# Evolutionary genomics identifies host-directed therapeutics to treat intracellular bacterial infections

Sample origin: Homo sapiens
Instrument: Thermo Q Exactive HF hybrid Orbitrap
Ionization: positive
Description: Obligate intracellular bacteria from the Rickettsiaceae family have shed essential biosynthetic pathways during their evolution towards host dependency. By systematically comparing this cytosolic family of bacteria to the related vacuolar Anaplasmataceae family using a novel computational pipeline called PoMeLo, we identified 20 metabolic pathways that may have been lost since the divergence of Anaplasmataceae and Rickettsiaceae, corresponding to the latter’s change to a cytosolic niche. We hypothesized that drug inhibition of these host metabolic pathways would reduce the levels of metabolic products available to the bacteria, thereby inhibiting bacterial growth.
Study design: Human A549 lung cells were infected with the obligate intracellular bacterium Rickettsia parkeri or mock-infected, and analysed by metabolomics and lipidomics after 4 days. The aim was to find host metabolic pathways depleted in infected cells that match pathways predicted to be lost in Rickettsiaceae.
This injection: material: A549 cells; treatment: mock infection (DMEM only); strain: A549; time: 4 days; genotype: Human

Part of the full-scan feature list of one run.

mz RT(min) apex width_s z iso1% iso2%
330.1393 8.27 4.3e5 3 - - -
373.2807 8.27 3.7e5 4 1 24 -
555.3613 8.27 3.1e5 7 1 27 -
291.0946 8.27 2.9e5 3 - - -
290.9380 8.28 2.3e5 6 - - -
603.8097 8.28 2.3e5 5 2 69 -
316.2341 8.29 1.0e6 3 1 11 -
279.6859 8.29 1.0e6 3 2 27 -
244.1291 8.29 6.7e5 3 1 9 -
262.1284 8.29 5.7e5 3 1 12 -
136.0618 8.29 3.9e5 14 - - -
300.0986 8.29 3.1e5 2 - - -
270.1447 8.29 2.6e6 6 1 12 -
278.1167 8.29 1.1e6 3 1 10 -
130.0611 8.29 2.9e5 3 - - -
269.1112 8.30 1.4e6 3 1 12 -
590.2903 8.30 8.3e5 4 1 27 -
112.0869 8.30 3.3e5 5 - - -
156.0929 8.30 2.8e5 3 - - -
391.2364 8.31 3.2e5 5 1 24 -
330.1657 8.31 2.9e5 4 1 23 -
657.2343 8.31 2.4e5 6 - - -
214.0799 8.32 3.7e5 19 - - -
223.0747 8.32 2.8e5 3 - - -
77.0390 8.32 2.6e5 4 - - -
64.0159 8.33 1.8e6 3 - - -
430.3021 8.33 1.2e6 4 1 21 -
342.1657 8.33 7.4e5 7 - - -
345.1878 8.33 6.1e5 3 1 12 -
318.1657 8.33 6.0e5 3 1 14 -
400.2187 8.33 4.4e5 3 1 17 -
422.2011 8.33 3.3e5 3 1 19 -
343.1974 8.33 2.5e5 5 - - -
114.0663 8.34 1.5e6 3 - - -
311.1235 8.34 1.5e6 4 1 14 -
157.1699 8.34 6.8e5 4 1 11 -
601.3341 8.34 5.8e5 9 1 38 -
76.0215 8.34 4.4e5 4 - - -
371.1924 8.34 3.8e5 4 1 15 -
401.2867 8.34 3.7e5 4 - - -
255.0948 8.34 3.5e5 3 - - -
116.0164 8.34 3.2e5 4 - - -
401.2025 8.34 2.6e5 5 - - -
303.1847 8.34 2.5e5 9 - - -
100.0215 8.34 2.2e5 4 - - -
183.0739 8.34 8.8e5 4 - - -
223.0121 8.34 4.6e5 5 - - -
335.0047 8.34 2.6e5 4 - - -
304.1613 8.34 2.5e5 3 - - -
84.0808 8.35 1.2e6 2 1 9 -
297.1079 8.35 5.4e5 3 1 15 -
608.3511 8.36 2.5e6 4 2 68 -
232.1653 8.36 7.4e5 7 - - -
100.0758 8.37 1.6e6 3 - - -
204.0437 8.37 1.2e6 3 1 7 -
265.1214 8.37 9.4e5 3 1 10 -
300.1915 8.37 7.6e5 3 1 20 -
373.2555 8.37 5.7e5 4 1 15 -
333.1054 8.37 5.2e5 4 1 15 -
227.1000 8.37 4.8e5 3 - - -
368.2289 8.37 3.6e5 4 1 20 -
129.1021 8.37 3.5e5 4 - - -
162.1257 8.37 2.3e5 3 - - -
362.1377 8.37 5.4e5 3 1 13 -
328.1153 8.37 2.7e5 4 - - -
287.1033 8.37 2.4e5 3 - - -
201.0303 8.38 1.7e6 3 1 5 -
863.9593 8.38 4.3e5 4 2 85 -
274.1508 8.38 3.4e5 3 - - -
326.1821 8.38 2.6e5 3 - - -
384.1199 8.38 2.2e5 3 - - -
64.0159 8.39 2.0e6 8 - - -
114.0662 8.39 1.7e6 10 - - -
106.0862 8.39 1.3e6 29 1 6 -
639.3277 8.39 1.1e6 3 1 35 8
383.1897 8.39 5.1e5 3 1 20 -
133.0800 8.39 4.0e5 9 - - -
246.1558 8.39 2.1e6 3 1 9 -
74.0964 8.39 1.7e6 8 - - -
456.3177 8.39 1.2e6 4 1 27 -
120.0032 8.39 8.0e5 5 - - -
393.2493 8.39 4.1e5 3 1 21 -
648.3486 8.39 4.0e5 3 1 32 -
247.1286 8.40 2.4e6 3 1 11 -
269.1123 8.40 5.8e5 3 1 14 -
549.3142 8.40 2.3e5 4 1 35 -
352.1976 8.40 2.3e5 5 - - -
77.0390 8.41 2.7e5 5 - - -
401.2141 8.41 7.7e5 4 1 17 -
422.1055 8.42 2.6e6 5 1 17 8
789.2740 8.42 2.2e6 3 1 31 10
258.1098 8.42 4.5e5 4 - - -
459.1820 8.42 2.9e5 3 - - -
315.2024 8.42 2.6e5 5 - - -
118.0862 8.43 2.1e6 26 - - -
222.0970 8.43 1.4e6 4 1 10 -
204.0865 8.43 1.1e6 3 1 7 -
101.5311 8.43 8.2e5 4 - - -
366.1391 8.43 7.5e5 4 1 13 -
138.0549 8.43 6.4e5 3 - - -
257.1731 8.43 6.1e5 5 2 31 -
101.5333 8.43 5.8e5 4 - - -
651.2690 8.43 4.4e5 3 1 25 -
186.0759 8.43 4.3e5 4 - - -
302.1361 8.43 3.7e5 4 1 15 -
629.2873 8.43 2.4e5 3 - - -
102.1277 8.44 7.1e5 49 - - -
262.1759 8.44 6.9e5 5 1 17 -
264.1011 8.44 2.7e5 3 - - -
96.0443 8.44 2.4e5 8 - - -
144.0654 8.44 2.4e5 5 - - -
757.7043 8.44 7.9e5 3 3 102 -
162.0760 8.44 7.9e5 5 1 7 -
365.1049 8.45 3.2e5 3 - - -
241.6577 8.46 5.2e5 5 2 24 -
387.2712 8.46 5.0e5 3 1 23 -
359.2399 8.46 3.7e5 4 - - -
284.1840 8.46 3.4e5 4 2 26 -
340.1976 8.46 3.1e5 3 - - -
362.0860 8.46 2.4e5 5 - - -
464.2618 8.46 2.4e5 4 - - -
310.1395 8.46 1.9e6 3 1 16 -
332.1214 8.46 1.6e6 3 1 14 -
252.1439 8.46 5.7e5 4 - - -
339.1639 8.46 5.1e5 3 1 13 -
416.2863 8.46 4.5e5 4 1 26 -
87.0917 8.46 2.3e5 5 - - -
214.1012 8.47 4.0e5 11 - - -
95.0491 8.47 3.6e5 24 - - -
217.0885 8.48 3.1e5 31 - - -
191.1025 8.48 2.5e6 3 1 8 -
267.0950 8.48 7.6e5 3 - - -
265.0893 8.48 4.6e5 3 - - -
77.0390 8.48 2.9e5 7 - - -
164.9299 8.48 2.5e5 6 - - -
213.0844 8.49 1.5e6 3 - - -
274.1395 8.49 5.6e5 3 1 10 -
142.9480 8.49 3.9e5 5 - - -
577.0025 8.49 3.4e5 3 3 125 -
316.1501 8.49 2.6e5 5 - - -
64.0159 8.50 1.7e6 3 - - -
90.9766 8.50 4.2e5 8 - - -
287.2439 8.50 3.4e5 4 - - -
74.0964 8.51 1.8e6 6 - - -
375.2386 8.51 1.2e6 4 1 19 -
474.2669 8.51 7.0e5 4 1 25 -
100.0758 8.52 1.7e6 4 - - -
218.0672 8.53 1.5e6 3 1 6 -
373.2077 8.53 8.1e5 3 1 18 -
175.1022 8.53 6.2e5 2 - - -
459.9611 8.53 2.9e5 3 - - -
287.1170 8.53 2.0e6 4 1 12 7
100.0756 8.53 1.8e6 2 - - -
188.0350 8.53 1.1e6 3 - - -
169.0719 8.53 1.1e6 3 - - -
391.1632 8.53 1.0e6 3 1 10 9
368.1752 8.53 8.5e5 2 - - -
341.1816 8.53 4.9e5 9 - - -
81.0639 8.53 4.2e5 3 - - -
361.1311 8.53 3.6e5 2 - - -
191.0537 8.53 3.2e5 3 - - -
170.0784 8.53 3.2e5 3 - - -
229.1182 8.53 2.8e5 10 - - -
76.0393 8.53 2.7e5 3 - - -
168.0655 8.53 2.7e5 4 - - -
444.2566 8.53 2.5e5 4 - - -
339.1493 8.53 2.4e5 3 - - -
212.0591 8.54 1.9e6 3 - - -
304.1612 8.54 1.4e6 3 1 10 -
156.0705 8.54 9.8e5 3 - - -
175.1026 8.54 9.1e5 2 - - -
346.1935 8.54 7.4e5 2 - - -
246.1558 8.54 4.8e5 5 - - -
579.2278 8.54 3.4e5 4 1 29 -
172.0907 8.54 3.2e5 3 - - -
342.1662 8.54 2.7e5 4 - - -
75.0301 8.54 2.5e5 3 - - -
107.0863 8.55 8.7e5 5 - - -
286.1506 8.55 8.0e5 3 1 9 -
225.0844 8.55 8.0e5 5 - - -
345.2492 8.55 5.1e5 4 - - -
390.2108 8.55 3.2e5 4 1 28 -
557.2466 8.55 2.9e5 3 - - -
89.0757 8.56 2.2e6 1 - - -
173.0921 8.56 2.2e6 6 - - -
342.1548 8.56 6.2e5 3 - - -
267.1085 8.56 6.1e5 3 - - -
359.2649 8.56 5.8e5 4 1 18 -
385.2554 8.56 5.7e5 8 1 18 -
632.3126 8.56 5.1e5 6 2 98 -
838.1298 8.56 3.2e5 2 3 147 -
106.0801 8.56 2.3e5 4 - - -
325.2036 8.56 2.1e6 2 1 9 -
74.0964 8.56 1.7e6 13 - - -
347.1857 8.56 1.1e6 2 1 9 -
320.1721 8.56 9.3e5 2 - - -
156.1495 8.56 8.0e5 4 - - -
315.2025 8.56 5.9e5 4 - - -
324.1973 8.56 3.3e5 2 - - -
254.1110 8.56 3.1e5 2 - - -
225.1685 8.56 2.3e5 2 - - -
231.0975 8.57 2.4e6 3 1 11 -
232.1288 8.57 1.7e6 4 1 9 -
176.1074 8.57 1.4e6 6 - - -
173.0834 8.57 1.3e6 3 - - -
325.1900 8.57 8.9e5 3 - - -
246.1446 8.57 6.4e5 4 - - -
101.0709 8.57 5.9e5 2 - - -
190.0636 8.57 5.5e5 3 - - -
196.0716 8.57 5.4e5 5 - - -
156.0790 8.57 5.3e5 4 - - -
334.1904 8.57 4.5e5 2 - - -
148.0735 8.57 4.4e5 5 - - -
171.0763 8.57 4.2e5 3 - - -
193.1315 8.57 2.9e5 5 - - -
153.1052 8.58 1.5e6 4 - - -
303.2079 8.58 1.1e6 3 - - -
198.1236 8.58 9.1e5 4 - - -
150.0951 8.58 6.1e5 3 - - -
133.0686 8.58 5.8e5 4 - - -
320.1588 8.58 5.8e5 2 - - -
298.1768 8.58 4.8e5 3 - - -
530.2187 8.58 4.1e5 2 - - -
453.1883 8.58 3.5e5 3 - - -
87.0632 8.59 2.4e6 5 - - -
106.1023 8.59 1.8e6 3 - - -
535.2500 8.59 1.6e6 3 1 15 -
303.1446 8.59 1.5e6 4 - - -
248.1128 8.59 1.1e6 3 - - -
366.1390 8.59 7.2e5 4 - - -
341.1012 8.59 3.4e5 3 - - -
136.0782 8.59 3.1e5 4 - - -
384.1496 8.60 2.4e6 4 1 16 -
663.2343 8.60 1.8e6 3 1 28 -
152.1147 8.60 1.3e6 6 - - -
135.0838 8.60 8.5e5 3 - - -
291.1181 8.60 7.0e5 4 - - -
347.1723 8.60 2.9e5 3 - - -
296.0658 8.60 2.2e6 3 - - -
431.1918 8.60 1.2e6 2 - - -
247.0577 8.60 1.1e6 3 - - -
83.0603 8.60 7.2e5 7 - - -
389.1789 8.60 5.5e5 3 - - -
70.0218 8.60 5.5e5 3 - - -
316.1627 8.60 4.7e5 2 - - -
192.1381 8.60 2.9e5 16 - - -
256.9482 8.61 1.0e6 3 - - -
259.2791 8.61 1.0e6 3 - - -
460.2049 8.61 9.1e5 2 - - -
64.7783 8.61 6.4e5 4 - - -
86.0964 8.61 5.7e5 17 - - -
221.0186 8.61 5.6e5 3 - - -
98.9841 8.61 5.2e5 3 - - -
327.1661 8.61 4.1e5 7 - - -
70.0229 8.61 3.7e5 3 - - -
198.1764 8.61 3.4e5 60 - - -
387.2711 8.61 3.4e5 7 - - -
224.2006 8.61 3.3e5 60 - - -
166.0632 8.61 3.0e5 3 - - -
184.0732 8.62 2.4e6 3 - - -
64.7772 8.62 9.0e5 4 - - -
284.1062 8.62 6.0e5 4 - - -
218.1498 8.62 4.9e5 4 - - -
77.0389 8.62 3.0e5 8 - - -
71.0734 8.62 2.6e5 3 - - -
125.0001 8.62 1.8e6 3 - - -
416.2246 8.62 4.0e5 4 - - -
258.4147 8.62 3.3e5 3 - - -
210.5797 8.62 3.2e5 3 - - -
212.0737 8.62 3.2e5 7 - - -
405.2086 8.63 1.1e6 4 - - -
119.0896 8.63 2.4e5 3 - - -
258.0844 8.64 1.6e6 5 - - -
346.0091 8.64 5.3e5 3 - - -
344.0908 8.64 5.1e5 4 - - -
152.0721 8.64 2.6e5 7 - - -
92.0369 8.64 2.5e5 4 - - -
473.1770 8.64 2.2e6 3 1 20 -
276.0708 8.64 6.5e5 3 - - -
286.0552 8.64 4.7e5 3 - - -
214.1010 8.64 4.5e5 4 - - -
194.0447 8.64 4.3e5 4 - - -
212.0553 8.64 4.3e5 3 - - -
80.5192 8.64 3.6e5 4 - - -
524.1714 8.64 3.1e5 3 - - -
304.0658 8.65 2.2e6 4 - - -
430.1379 8.65 1.5e6 3 1 16 -
660.1724 8.65 1.4e6 3 1 26 -
339.1030 8.65 6.6e5 3 - - -
468.1454 8.65 6.4e5 3 1 29 -
80.5177 8.65 5.7e5 3 - - -
216.0947 8.65 3.4e5 8 - - -
347.1921 8.65 3.1e5 5 - - -
427.1190 8.66 1.4e6 3 1 16 -
88.0393 8.66 6.0e5 5 - - -
665.1278 8.66 2.5e6 4 1 24 -
63.0633 8.66 1.1e6 3 - - -
60.0445 8.66 7.7e5 5 - - -
91.0581 8.66 6.3e5 4 - - -
112.1120 8.66 4.4e5 70 - - -
566.1816 8.66 4.1e5 3 - - -
108.0623 8.66 4.0e5 3 - - -
453.2633 8.66 3.5e5 3 - - -
229.1182 8.66 3.4e5 5 - - -
565.1979 8.66 2.9e5 2 - - -
61.0313 8.66 2.5e5 3 - - -
100.0756 8.67 2.0e6 9 - - -
255.1449 8.67 1.8e6 4 1 14 -
230.1133 8.67 1.8e6 6 - - -
162.0759 8.67 1.1e6 5 1 12 -
61.0398 8.67 8.2e5 53 - - -
327.0079 8.67 5.4e5 59 - - -
457.1117 8.67 3.4e5 4 - - -
501.2317 8.67 3.1e5 3 - - -
512.1717 8.67 2.5e5 3 - - -
120.0655 8.68 4.0e5 5 - - -
276.1551 8.69 1.3e6 4 - - -
258.1442 8.69 7.1e5 4 - - -
366.0403 8.69 4.0e5 5 - - -
350.1016 8.69 2.7e5 3 - - -
406.1313 8.69 2.6e5 4 - - -
87.0552 8.70 6.0e5 1 - - -
366.2131 8.70 2.5e5 4 - - -
87.0553 8.71 9.8e5 2 - - -
454.1300 8.71 9.6e5 3 1 19 -
116.0342 8.71 6.7e5 3 - - -
294.1811 8.71 5.2e5 4 1 15 -
536.0384 8.71 2.8e5 6 - - -
177.0245 8.71 2.7e5 2 - - -
590.3138 8.71 2.5e5 5 1 27 -
319.1398 8.72 2.5e6 4 1 13 -
114.0662 8.72 1.9e6 16 1 5 -
260.1967 8.72 1.2e6 5 1 12 -
155.0426 8.72 6.8e5 4 - - -
359.2398 8.72 5.4e5 4 - - -
286.1395 8.72 2.5e5 9 - - -
430.2294 8.72 2.4e5 5 - - -
157.0607 8.73 4.8e5 15 - - -
359.2650 8.73 3.2e5 7 1 19 -
290.1342 8.73 2.4e5 7 - - -
327.1377 8.73 2.3e5 4 - - -
361.1978 8.74 7.1e5 6 1 15 -
252.6391 8.74 2.5e5 4 - - -
302.2183 8.76 2.5e6 4 1 14 -
472.1488 8.76 5.9e5 4 - - -
148.5679 8.76 3.6e5 3 - - -
147.5553 8.76 3.3e5 3 - - -
144.9821 8.76 2.9e5 69 - - -
298.1321 8.76 2.6e5 4 - - -
592.2074 8.76 2.5e5 2 - - -
333.1766 8.76 2.4e5 4 - - -
149.0574 8.76 1.6e6 3 - - -
85.0477 8.76 1.2e6 3 - - -
170.0424 8.76 9.7e5 3 - - -
192.9871 8.76 9.0e5 5 - - -
171.0763 8.76 8.1e5 3 - - -
132.0623 8.76 7.2e5 4 - - -
131.0337 8.76 6.1e5 4 - - -
85.0284 8.76 4.2e5 3 - - -
80.0495 8.76 3.2e5 7 - - -
467.1368 8.76 2.8e5 3 - - -
361.1827 8.77 2.0e6 5 1 16 -
469.1299 8.77 1.7e6 5 1 23 -
200.1028 8.77 4.7e5 4 - - -
173.0612 8.77 2.5e5 3 - - -
131.0468 8.77 2.4e5 2 - - -
628.3294 8.78 3.1e5 6 1 46 -
377.2028 8.78 2.8e5 6 - - -
295.1132 8.78 5.1e5 4 - - -
362.0219 8.78 4.3e5 5 - - -
362.9849 8.78 4.1e5 5 - - -
304.1500 8.79 4.9e5 6 - - -
354.1285 8.79 3.1e5 3 - - -
360.1412 8.79 2.9e5 2 - - -
93.0738 8.80 2.5e6 3 - - -
621.3355 8.80 1.8e6 5 2 78 -
106.0862 8.80 1.5e6 15 - - -
192.0240 8.80 5.8e5 5 - - -
180.1593 8.80 3.4e5 72 - - -
374.2026 8.80 3.1e5 4 - - -
195.1571 8.80 3.1e5 73 - - -
316.1152 8.80 2.8e5 3 - - -
339.0773 8.80 2.7e5 4 - - -
287.1347 8.80 2.3e5 2 - - -
346.1607 8.80 3.5e5 2 - - -
276.1663 8.80 2.4e5 2 - - -
384.9668 8.81 3.8e5 9 - - -
289.1503 8.81 3.2e5 4 - - -
125.0709 8.82 3.0e5 19 - - -
166.1204 8.82 3.0e5 3 - - -
525.8059 8.82 3.0e5 3 - - -
373.7005 8.82 2.9e5 4 - - -
201.0869 8.83 1.5e6 3 1 8 -
74.0600 8.83 7.5e5 6 - - -
333.1918 8.83 3.5e5 3 - - -
456.1621 8.83 2.7e5 3 - - -
301.1690 8.83 2.4e5 4 - - -
97.0760 8.83 2.3e5 9 - - -
122.0811 8.83 2.4e6 26 - - -
189.1729 8.83 2.1e6 3 1 7 -
